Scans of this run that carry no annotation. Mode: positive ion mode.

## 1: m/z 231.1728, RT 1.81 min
| m/z | rel. int. |
|---|---|
| 185.1651 | 100 |
| 186.1670 | 37 |
| 109.1021 | 29 |
| 209.9105 | 25 |
| 116.0656 | 22 |
| 99.0529 | 21 |
| 129.1010 | 21 |
| 173.0748 | 21 |
| 100.0796 | 20 |
| 132.9348 | 20 |

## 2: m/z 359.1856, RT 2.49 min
| m/z | rel. int. |
|---|---|
| 282.1250 | 100 |
| 167.0818 | 72 |
| 300.1389 | 48 |
| 157.0768 | 46 |
| 130.0626 | 34 |
| 175.0857 | 28 |
| 270.9316 | 23 |
| 168.0891 | 23 |
| 299.8768 | 22 |
| 314.0249 | 22 |

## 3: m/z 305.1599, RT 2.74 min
| m/z | rel. int. |
|---|---|
| 305.1592 | 100 |
| 144.9042 | 14 |
| 235.1678 | 13 |
| 172.0445 | 12 |
| 214.0333 | 12 |
| 234.9298 | 12 |
| 145.0479 | 12 |
| 183.0481 | 12 |
| 206.9852 | 12 |
| 247.0707 | 11 |

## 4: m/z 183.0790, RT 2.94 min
| m/z | rel. int. |
|---|---|
| 101.9489 | 100 |
| 139.0531 | 39 |
| 145.0169 | 36 |
| 117.0379 | 33 |
| 166.0416 | 21 |
| 147.0127 | 21 |
| 153.0235 | 20 |
| 141.9558 | 19 |
| 175.0226 | 18 |
| 131.9749 | 17 |

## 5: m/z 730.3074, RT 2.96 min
| m/z | rel. int. |
|---|---|
| 604.4626 | 100 |
| 226.9609 | 86 |
| 506.9382 | 84 |
| 611.9375 | 84 |
| 520.3835 | 78 |
| 485.0401 | 77 |
| 195.1150 | 74 |
| 524.0537 | 73 |
| 331.1199 | 70 |
| 155.0316 | 68 |

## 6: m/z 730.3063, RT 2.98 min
| m/z | rel. int. |
|---|---|
| 730.3051 | 100 |
| 723.4686 | 24 |
| 569.1775 | 23 |
| 588.2698 | 20 |
| 500.0437 | 18 |
| 604.6490 | 18 |
| 697.4769 | 17 |
| 248.0981 | 16 |
| 286.1630 | 14 |
| 590.8163 | 14 |

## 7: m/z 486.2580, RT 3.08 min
| m/z | rel. int. |
|---|---|
| 240.0978 | 100 |
| 183.0747 | 27 |
| 127.0896 | 24 |
| 325.1898 | 24 |
| 222.0928 | 20 |
| 155.0822 | 18 |
| 116.0702 | 18 |
| 335.1654 | 18 |
| 307.1754 | 15 |
| 240.1350 | 15 |

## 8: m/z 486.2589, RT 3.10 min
| m/z | rel. int. |
|---|---|
| 240.0974 | 100 |
| 127.0852 | 51 |
| 157.0959 | 50 |
| 131.0825 | 37 |
| 353.1785 | 37 |
| 228.1366 | 36 |
| 335.1704 | 30 |
| 325.1900 | 30 |
| 241.1067 | 29 |
| 282.1509 | 27 |

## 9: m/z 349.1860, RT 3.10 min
| m/z | rel. int. |
|---|---|
| 349.1809 | 100 |
| 237.0427 | 33 |
| 224.0503 | 31 |
| 266.9163 | 30 |
| 322.1216 | 29 |
| 190.0365 | 29 |
| 243.0553 | 29 |
| 155.0591 | 28 |
| 295.1097 | 28 |
| 123.0766 | 27 |

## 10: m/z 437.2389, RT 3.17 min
| m/z | rel. int. |
|---|---|
| 437.2383 | 100 |
| 202.0618 | 11 |
| 142.0581 | 10 |
| 181.0399 | 10 |
| 129.1101 | 10 |
| 214.9664 | 10 |
| 289.1436 | 10 |
| 340.1990 | 10 |
| 126.0932 | 9 |
| 423.7001 | 9 |

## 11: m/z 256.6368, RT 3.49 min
| m/z | rel. int. |
|---|---|
| 176.0823 | 100 |
| 110.0711 | 76 |
| 164.0806 | 45 |
| 116.0719 | 40 |
| 204.0723 | 39 |
| 149.0714 | 38 |
| 218.0927 | 37 |
| 166.0972 | 31 |
| 175.1465 | 25 |
| 222.0943 | 25 |

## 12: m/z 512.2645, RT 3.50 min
| m/z | rel. int. |
|---|---|
| 369.2023 | 100 |
| 278.1453 | 19 |
| 369.2603 | 16 |
| 370.2071 | 15 |
| 351.1991 | 14 |
| 111.0418 | 14 |
| 419.7109 | 13 |
| 393.8607 | 13 |
| 160.0977 | 12 |
| 470.7057 | 12 |

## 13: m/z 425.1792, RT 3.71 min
| m/z | rel. int. |
|---|---|
| 298.0956 | 100 |
| 332.1369 | 57 |
| 289.0912 | 40 |
| 310.1394 | 30 |
| 311.1071 | 24 |
| 299.0985 | 19 |
| 285.1046 | 14 |
| 275.0913 | 12 |
| 320.1003 | 12 |
| 334.1383 | 11 |

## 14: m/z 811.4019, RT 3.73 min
| m/z | rel. int. |
|---|---|
| 696.3336 | 100 |
| 583.2482 | 80 |
| 584.2551 | 38 |
| 697.3314 | 28 |
| 668.3452 | 27 |
| 669.3376 | 19 |
| 107.9639 | 19 |
| 209.0875 | 19 |
| 429.1771 | 16 |
| 698.3326 | 16 |

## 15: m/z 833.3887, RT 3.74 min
| m/z | rel. int. |
|---|---|
| 833.3877 | 100 |
| 718.3322 | 28 |
| 263.0307 | 23 |
| 787.7056 | 22 |
| 696.3323 | 22 |
| 351.1213 | 21 |
| 665.9750 | 21 |
| 158.9693 | 20 |
| 563.2208 | 19 |
| 580.3234 | 19 |

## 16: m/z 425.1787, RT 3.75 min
| m/z | rel. int. |
|---|---|
| 298.0939 | 100 |
| 285.1053 | 34 |
| 284.0899 | 34 |
| 311.1196 | 26 |
| 310.1384 | 22 |
| 346.1326 | 21 |
| 277.0993 | 20 |
| 423.2502 | 20 |
| 299.1064 | 18 |
| 351.0393 | 18 |

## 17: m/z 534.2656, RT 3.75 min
| m/z | rel. int. |
|---|---|
| 202.0652 | 100 |
| 203.0676 | 23 |
| 185.0318 | 21 |
| 128.0390 | 17 |
| 312.0189 | 13 |
| 309.9553 | 12 |
| 190.0777 | 12 |
| 516.2411 | 11 |
| 133.0979 | 11 |
| 157.0630 | 11 |

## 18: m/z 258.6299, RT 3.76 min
| m/z | rel. int. |
|---|---|
| 202.0637 | 100 |
| 127.0329 | 34 |
| 156.0593 | 28 |
| 128.0393 | 27 |
| 141.0494 | 18 |
| 185.0420 | 15 |
| 97.0691 | 14 |
| 106.0806 | 11 |
| 141.0771 | 11 |
| 143.0871 | 11 |

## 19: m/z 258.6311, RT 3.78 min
| m/z | rel. int. |
|---|---|
| 202.0683 | 100 |
| 128.0434 | 87 |
| 141.0503 | 84 |
| 236.9479 | 80 |
| 204.0548 | 70 |
| 209.1099 | 59 |
| 105.9326 | 59 |
| 116.0614 | 58 |
| 128.0698 | 57 |
| 135.0798 | 54 |

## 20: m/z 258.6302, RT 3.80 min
| m/z | rel. int. |
|---|---|
| 202.0637 | 100 |
| 127.0303 | 84 |
| 141.0489 | 60 |
| 172.9178 | 38 |
| 239.9318 | 36 |
| 156.0570 | 36 |
| 165.0690 | 35 |
| 147.0010 | 35 |
| 109.0648 | 31 |
| 139.9973 | 31 |

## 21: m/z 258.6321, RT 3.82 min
| m/z | rel. int. |
|---|---|
| 202.0628 | 100 |
| 128.0413 | 43 |
| 111.0795 | 37 |
| 127.0290 | 36 |
| 167.0280 | 34 |
| 107.1115 | 33 |
| 168.9989 | 33 |
| 191.9506 | 33 |
| 219.0147 | 32 |
| 142.0532 | 32 |

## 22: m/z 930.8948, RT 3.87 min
| m/z | rel. int. |
|---|---|
| 930.8851 | 100 |
| 926.6257 | 32 |
| 927.1392 | 23 |
| 927.4013 | 20 |
| 920.1609 | 20 |
| 418.1640 | 19 |
| 824.6699 | 19 |
| 403.1376 | 18 |
| 850.3388 | 17 |
| 926.3621 | 17 |

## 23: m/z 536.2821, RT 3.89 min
| m/z | rel. int. |
|---|---|
| 202.0648 | 100 |
| 204.0606 | 17 |
| 536.2758 | 14 |
| 203.0667 | 13 |
| 233.1584 | 11 |
| 185.0376 | 11 |
| 128.0393 | 10 |
| 147.1169 | 10 |
| 516.2622 | 10 |
| 360.9372 | 9 |

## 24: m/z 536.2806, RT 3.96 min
| m/z | rel. int. |
|---|---|
| 202.0649 | 100 |
| 518.2663 | 35 |
| 127.0306 | 34 |
| 233.1458 | 17 |
| 516.2457 | 15 |
| 500.2635 | 13 |
| 501.2662 | 12 |
| 362.1851 | 12 |
| 137.0597 | 11 |
| 143.0487 | 11 |

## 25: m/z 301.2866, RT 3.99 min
| m/z | rel. int. |
|---|---|
| 224.2373 | 100 |
| 225.2396 | 25 |
| 168.1747 | 12 |
| 138.9536 | 11 |
| 199.1697 | 9 |
| 284.2542 | 9 |
| 181.1685 | 9 |
| 202.9738 | 9 |
| 155.0640 | 8 |
| 216.9258 | 8 |

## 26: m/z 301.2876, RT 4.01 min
| m/z | rel. int. |
|---|---|
| 224.2387 | 100 |
| 225.2410 | 13 |
| 191.1056 | 12 |
| 178.8937 | 11 |
| 240.8517 | 11 |
| 168.1792 | 10 |
| 98.0957 | 10 |
| 109.0650 | 10 |
| 207.0575 | 9 |
| 156.1713 | 9 |

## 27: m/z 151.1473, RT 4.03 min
| m/z | rel. int. |
|---|---|
| 135.1040 | 100 |
| 134.0983 | 22 |
| 136.1038 | 12 |
| 105.0659 | 8 |
| 107.0540 | 8 |
| 121.0320 | 8 |
| 107.0869 | 7 |
| 149.1103 | 7 |
| 135.1654 | 7 |
| 120.0793 | 6 |

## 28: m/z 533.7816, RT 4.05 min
| m/z | rel. int. |
|---|---|
| 202.0643 | 100 |
| 518.2700 | 56 |
| 302.1479 | 53 |
| 303.1542 | 19 |
| 159.0920 | 16 |
| 532.2497 | 11 |
| 519.2678 | 11 |
| 130.0662 | 10 |
| 369.2154 | 9 |
| 431.7356 | 8 |

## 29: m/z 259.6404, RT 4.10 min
| m/z | rel. int. |
|---|---|
| 202.0629 | 100 |
| 127.0333 | 68 |
| 141.0502 | 64 |
| 185.0396 | 37 |
| 128.0400 | 35 |
| 107.0897 | 31 |
| 119.0874 | 30 |
| 156.0590 | 30 |
| 168.0831 | 27 |
| 157.0404 | 26 |

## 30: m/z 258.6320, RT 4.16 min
| m/z | rel. int. |
|---|---|
| 202.0646 | 100 |
| 127.0345 | 93 |
| 139.0322 | 53 |
| 137.0576 | 51 |
| 168.0906 | 51 |
| 141.0479 | 50 |
| 128.0410 | 43 |
| 143.0133 | 38 |
| 169.0198 | 37 |
| 158.0523 | 34 |

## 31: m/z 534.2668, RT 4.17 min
| m/z | rel. int. |
|---|---|
| 202.0641 | 100 |
| 127.0320 | 25 |
| 201.0511 | 16 |
| 516.2504 | 12 |
| 315.1976 | 12 |
| 534.2734 | 10 |
| 203.0650 | 10 |
| 519.2653 | 10 |
| 157.0648 | 9 |
| 473.2742 | 9 |

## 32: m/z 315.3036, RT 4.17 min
| m/z | rel. int. |
|---|---|
| 224.2368 | 100 |
| 225.2404 | 25 |
| 77.9525 | 10 |
| 231.2294 | 10 |
| 160.0751 | 10 |
| 129.0739 | 10 |
| 156.1740 | 9 |
| 163.1440 | 8 |
| 171.0593 | 8 |
| 181.9782 | 8 |

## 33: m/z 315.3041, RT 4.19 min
| m/z | rel. int. |
|---|---|
| 224.2376 | 100 |
| 225.2385 | 36 |
| 107.0560 | 14 |
| 163.1518 | 14 |
| 273.9117 | 13 |
| 98.0926 | 12 |
| 274.0797 | 12 |
| 224.1935 | 11 |
| 157.1828 | 11 |
| 121.1042 | 11 |

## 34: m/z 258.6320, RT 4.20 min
| m/z | rel. int. |
|---|---|
| 127.0318 | 100 |
| 202.0666 | 50 |
| 128.0428 | 26 |
| 200.9291 | 19 |
| 168.0910 | 18 |
| 173.0539 | 17 |
| 117.0713 | 17 |
| 157.1005 | 16 |
| 188.9216 | 16 |
| 141.0471 | 15 |

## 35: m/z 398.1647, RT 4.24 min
| m/z | rel. int. |
|---|---|
| 318.2021 | 100 |
| 204.1758 | 67 |
| 278.2105 | 63 |
| 105.0677 | 53 |
| 279.2165 | 36 |
| 319.2037 | 33 |
| 118.1264 | 27 |
| 204.9660 | 23 |
| 372.2378 | 23 |
| 236.2037 | 22 |

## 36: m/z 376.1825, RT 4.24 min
| m/z | rel. int. |
|---|---|
| 204.1743 | 100 |
| 145.1036 | 46 |
| 93.0691 | 33 |
| 119.0866 | 30 |
| 122.0975 | 23 |
| 136.1130 | 23 |
| 133.0996 | 23 |
| 121.1022 | 19 |
| 159.1154 | 19 |
| 205.1770 | 17 |

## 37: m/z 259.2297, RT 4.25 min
| m/z | rel. int. |
|---|---|
| 164.1444 | 100 |
| 124.0900 | 69 |
| 178.1600 | 60 |
| 219.1906 | 58 |
| 127.0351 | 57 |
| 110.0965 | 54 |
| 109.0896 | 48 |
| 167.1412 | 45 |
| 180.1144 | 44 |
| 115.0514 | 44 |

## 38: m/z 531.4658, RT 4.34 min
| m/z | rel. int. |
|---|---|
| 141.1388 | 100 |
| 98.0946 | 60 |
| 346.2725 | 42 |
| 275.2480 | 40 |
| 198.1973 | 33 |
| 212.1658 | 31 |
| 334.2741 | 29 |
| 458.3750 | 25 |
| 276.2530 | 24 |
| 372.2885 | 19 |

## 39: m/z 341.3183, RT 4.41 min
| m/z | rel. int. |
|---|---|
| 250.2554 | 100 |
| 267.2751 | 18 |
| 124.1146 | 18 |
| 131.0440 | 16 |
| 174.1263 | 15 |
| 182.1901 | 15 |
| 123.1164 | 14 |
| 109.0984 | 13 |
| 138.1268 | 13 |
| 227.1742 | 12 |

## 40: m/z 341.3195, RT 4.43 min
| m/z | rel. int. |
|---|---|
| 250.2530 | 100 |
| 124.1125 | 20 |
| 251.2576 | 16 |
| 267.2812 | 12 |
| 182.1900 | 11 |
| 95.0838 | 10 |
| 123.1161 | 9 |
| 341.3196 | 6 |
| 97.1014 | 6 |
| 324.2874 | 6 |

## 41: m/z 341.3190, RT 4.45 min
| m/z | rel. int. |
|---|---|
| 250.2534 | 100 |
| 251.2538 | 53 |
| 150.1083 | 22 |
| 136.0878 | 22 |
| 233.1979 | 21 |
| 124.1189 | 19 |
| 228.0390 | 19 |
| 182.1926 | 19 |
| 255.0903 | 19 |
| 114.1271 | 18 |

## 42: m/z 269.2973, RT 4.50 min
| m/z | rel. int. |
|---|---|
| 252.2674 | 100 |
| 253.2716 | 34 |
| 112.1140 | 21 |
| 124.1118 | 15 |
| 194.1961 | 13 |
| 163.0067 | 13 |
| 194.0103 | 12 |
| 98.0941 | 12 |
| 114.0419 | 10 |
| 173.1192 | 10 |

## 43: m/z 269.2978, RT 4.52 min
| m/z | rel. int. |
|---|---|
| 252.2706 | 100 |
| 253.2753 | 28 |
| 98.0952 | 20 |
| 121.0625 | 13 |
| 196.2065 | 11 |
| 184.0703 | 10 |
| 95.0592 | 9 |
| 144.9499 | 9 |
| 157.0180 | 9 |
| 157.0604 | 9 |

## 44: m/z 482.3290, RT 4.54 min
| m/z | rel. int. |
|---|---|
| 482.3254 | 100 |
| 297.9850 | 11 |
| 357.1582 | 9 |
| 237.0641 | 8 |
| 424.9176 | 8 |
| 123.1009 | 8 |
| 397.0549 | 8 |
| 174.0606 | 8 |
| 250.9022 | 7 |
| 391.1996 | 7 |

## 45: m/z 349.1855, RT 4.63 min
| m/z | rel. int. |
|---|---|
| 349.1833 | 100 |
| 244.9606 | 20 |
| 159.0744 | 20 |
| 98.0964 | 19 |
| 119.0128 | 19 |
| 289.1872 | 19 |
| 229.1368 | 19 |
| 202.9026 | 18 |
| 185.0055 | 18 |
| 258.1535 | 18 |

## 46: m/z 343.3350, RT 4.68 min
| m/z | rel. int. |
|---|---|
| 252.2681 | 100 |
| 253.2716 | 22 |
| 269.2962 | 10 |
| 184.2069 | 7 |
| 326.3123 | 5 |
| 254.2704 | 4 |
| 327.3132 | 3 |
| 191.1810 | 3 |
| 258.2420 | 3 |
| 196.2043 | 3 |

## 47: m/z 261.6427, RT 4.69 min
| m/z | rel. int. |
|---|---|
| 107.0861 | 100 |
| 144.0647 | 54 |
| 253.1355 | 45 |
| 167.0821 | 44 |
| 222.1389 | 43 |
| 201.9684 | 42 |
| 168.0766 | 41 |
| 235.1239 | 39 |
| 202.0730 | 37 |
| 221.1346 | 37 |

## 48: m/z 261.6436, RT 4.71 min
| m/z | rel. int. |
|---|---|
| 141.9939 | 100 |
| 191.0748 | 99 |
| 101.9477 | 96 |
| 157.0179 | 96 |
| 240.1504 | 93 |
| 160.0172 | 91 |
| 238.9522 | 88 |
| 253.1389 | 86 |
| 135.1120 | 84 |
| 184.1269 | 83 |

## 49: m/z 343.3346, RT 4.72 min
| m/z | rel. int. |
|---|---|
| 252.2686 | 100 |
| 253.2711 | 13 |
| 266.2774 | 12 |
| 194.9233 | 10 |
| 281.1087 | 8 |
| 290.1250 | 8 |
| 202.0673 | 7 |
| 184.2037 | 7 |
| 203.0672 | 7 |
| 247.0459 | 7 |

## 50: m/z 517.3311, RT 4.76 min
| m/z | rel. int. |
|---|---|
| 456.3080 | 100 |
| 334.2007 | 53 |
| 430.2995 | 52 |
| 152.1431 | 44 |
| 473.3334 | 39 |
| 499.3221 | 38 |
| 138.1264 | 36 |
| 457.3170 | 33 |
| 500.3186 | 25 |
| 474.3345 | 25 |

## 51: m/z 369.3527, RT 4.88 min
| m/z | rel. int. |
|---|---|
| 278.2841 | 100 |
| 231.9657 | 21 |
| 339.2235 | 20 |
| 125.1119 | 20 |
| 308.9401 | 19 |
| 202.9541 | 19 |
| 321.1689 | 18 |
| 175.1468 | 18 |
| 227.1743 | 18 |
| 232.9366 | 18 |

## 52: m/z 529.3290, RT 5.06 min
| m/z | rel. int. |
|---|---|
| 485.3354 | 100 |
| 441.3450 | 36 |
| 372.2867 | 29 |
| 486.3405 | 25 |
| 442.3714 | 24 |
| 387.7202 | 23 |
| 487.3273 | 23 |
| 454.2724 | 20 |
| 305.1703 | 19 |
| 315.1272 | 19 |

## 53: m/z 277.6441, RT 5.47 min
| m/z | rel. int. |
|---|---|
| 212.9427 | 100 |
| 251.0787 | 69 |
| 152.0185 | 68 |
| 235.0888 | 64 |
| 99.9840 | 60 |
| 96.0826 | 56 |
| 211.9771 | 55 |
| 261.2583 | 53 |
| 154.8930 | 51 |
| 189.0473 | 48 |

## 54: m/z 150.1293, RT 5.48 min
| m/z | rel. int. |
|---|---|
| 135.1046 | 100 |
| 134.0959 | 84 |
| 136.1068 | 25 |
| 150.1281 | 17 |
| 120.0803 | 14 |
| 121.0800 | 6 |
| 119.0889 | 5 |
| 104.0056 | 5 |
| 134.1260 | 5 |
| 102.9469 | 4 |

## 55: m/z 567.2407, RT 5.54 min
| m/z | rel. int. |
|---|---|
| 412.2419 | 100 |
| 107.9640 | 45 |
| 142.9411 | 32 |
| 370.9073 | 22 |
| 435.2150 | 22 |
| 412.3038 | 21 |
| 158.9668 | 21 |
| 445.3161 | 21 |
| 299.1441 | 20 |
| 368.2499 | 19 |

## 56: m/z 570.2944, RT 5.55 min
| m/z | rel. int. |
|---|---|
| 412.2437 | 100 |
| 413.2484 | 32 |
| 173.1405 | 22 |
| 116.1022 | 20 |
| 497.2316 | 20 |
| 368.2546 | 19 |
| 396.2310 | 19 |
| 230.0933 | 18 |
| 172.9467 | 17 |
| 318.9189 | 17 |

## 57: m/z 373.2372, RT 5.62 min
| m/z | rel. int. |
|---|---|
| 268.2648 | 100 |
| 269.2638 | 27 |
| 184.0782 | 18 |
| 182.0184 | 18 |
| 243.8810 | 18 |
| 123.0500 | 17 |
| 323.1650 | 16 |
| 356.2079 | 16 |
| 303.9958 | 15 |
| 304.8847 | 15 |

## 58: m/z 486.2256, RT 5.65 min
| m/z | rel. int. |
|---|---|
| 136.0623 | 100 |
| 203.1743 | 18 |
| 137.0659 | 15 |
| 119.0368 | 11 |
| 137.1345 | 11 |
| 184.0838 | 9 |
| 80.9791 | 9 |
| 215.1765 | 9 |
| 174.9940 | 8 |
| 291.9014 | 8 |

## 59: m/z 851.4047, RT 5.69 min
| m/z | rel. int. |
|---|---|
| 437.1926 | 100 |
| 438.1940 | 24 |
| 304.1213 | 13 |
| 439.1953 | 12 |
| 150.9776 | 11 |
| 516.2932 | 10 |
| 653.8589 | 10 |
| 421.2542 | 10 |
| 455.2188 | 10 |
| 804.4725 | 9 |

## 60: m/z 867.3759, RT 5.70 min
| m/z | rel. int. |
|---|---|
| 453.1649 | 100 |
| 455.1662 | 28 |
| 456.1760 | 17 |
| 443.2397 | 16 |
| 621.8245 | 16 |
| 454.1523 | 15 |
| 665.9907 | 14 |
| 107.9660 | 14 |
| 308.8806 | 14 |
| 647.2854 | 14 |

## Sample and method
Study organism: Scleractinia
Acquired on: maXis
Preparation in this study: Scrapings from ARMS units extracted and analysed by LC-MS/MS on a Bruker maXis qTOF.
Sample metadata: method: maXis qTOF LC-MS; material: ARMS unit scrapings; setting: coral reef with pH gradient, Papua New Guinea
Data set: Papua New Guinea pH gradient ARMS
